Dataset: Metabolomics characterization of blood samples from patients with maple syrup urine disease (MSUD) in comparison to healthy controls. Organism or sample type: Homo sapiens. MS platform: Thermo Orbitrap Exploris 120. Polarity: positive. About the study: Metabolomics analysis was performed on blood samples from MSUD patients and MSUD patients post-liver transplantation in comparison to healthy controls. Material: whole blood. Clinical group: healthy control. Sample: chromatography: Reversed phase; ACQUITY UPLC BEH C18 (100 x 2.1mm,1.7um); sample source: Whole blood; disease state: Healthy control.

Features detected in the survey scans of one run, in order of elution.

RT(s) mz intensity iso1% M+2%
100 102.0341 7.4e5 - -
100 881.8552 5.5e5 - -
100 900.4572 1.3e6 - -
100 952.6044 1.2e6 - -
100 882.1355 9.6e5 84 -
100 852.3372 4.6e5 - -
100 952.3822 1.3e6 - -
100 934.3180 8.0e5 - -
100 448.2111 7.4e5 - -
100 132.1020 5.8e5 - -
100 385.2197 5.7e5 - -
101 169.0859 4.6e5 - -
101 183.1016 4.4e5 - -
101 932.8829 3.6e5 - -
101 836.0215 1.2e6 - -
101 934.2000 1.3e6 - -
101 211.1441 9.9e5 - -
101 135.0806 8.3e5 - -
101 332.2432 7.2e5 - -
101 123.0555 4.1e5 - -
101 367.2379 2.9e5 - -
101 474.6759 1.4e6 46 -
101 312.2169 8.9e5 - -
101 351.1550 3.9e5 - -
102 835.8098 4.5e5 - -
102 337.1048 4.1e5 - -
102 329.1594 3.7e5 - -
102 464.1915 3.2e5 - -
102 213.1122 3.0e5 - -
102 883.2450 2.7e5 - -
102 206.0812 2.7e5 - -
102 836.0731 5.1e5 - -
102 934.3760 4.7e5 - -
102 477.1393 4.3e5 - -
102 251.1853 4.2e5 - -
102 462.2263 2.9e5 - -
102 137.1326 2.6e5 - -
102 301.1183 6.6e5 - -
102 933.0008 4.3e5 - -
102 260.1492 4.2e5 - -
102 882.6338 3.9e5 - -
102 618.1566 3.3e5 - -
102 218.1209 3.3e5 - -
102 243.1227 3.2e5 - -
102 273.1670 2.7e5 - -
102 257.1384 2.6e5 - -
102 302.1599 2.0e5 - -
103 615.1802 1.1e6 - -
103 425.2147 4.0e5 - -
103 838.9707 3.7e5 - -
103 225.1122 3.6e5 - -
103 240.0866 3.3e5 - -
103 441.2460 3.1e5 - -
103 255.1229 2.9e5 - -
103 338.2326 2.6e5 - -
103 339.1416 2.5e5 - -
103 353.1575 2.1e5 - -
103 333.1444 5.8e5 - -
103 302.2326 4.8e5 - -
103 209.1173 3.1e5 - -
103 141.0911 2.1e5 - -
103 274.1835 2.1e5 - -
103 297.1331 2.0e5 - -
103 351.1414 1.9e5 - -
103 461.1261 8.3e5 41 -
103 274.1649 6.7e5 - -
103 251.1027 4.4e5 - -
103 199.1693 4.0e5 - -
103 179.1066 2.7e5 - -
103 100.0114 2.1e5 - -
103 165.0911 1.8e5 - -
103 269.1386 3.9e5 - -
103 239.1280 3.8e5 - -
103 722.1088 3.4e5 - -
103 355.1358 2.8e5 - -
103 279.1199 2.7e5 - -
103 722.2466 2.4e5 - -
103 360.2744 2.3e5 - -
103 272.1493 2.3e5 - -
103 488.2417 2.2e5 - -
103 397.1839 2.1e5 - -
103 934.0225 1.8e5 - -
103 358.2589 1.7e5 - -
104 328.2482 5.1e5 - -
104 345.2272 3.6e5 - -
104 288.1806 3.2e5 - -
104 933.0602 2.8e5 - -
104 797.1074 2.3e5 - -
104 332.1704 2.0e5 - -
104 193.1223 1.9e5 - -
104 175.5114 1.8e5 - -
104 346.0094 1.4e6 - -
104 756.3527 4.8e5 - -
104 211.1329 3.5e5 - -
104 109.1014 2.6e5 - -
104 313.1643 2.2e5 - -
104 384.2742 2.2e5 - -
104 242.1023 2.1e5 - -
104 395.1678 1.7e5 - -
104 340.2482 5.9e5 - -
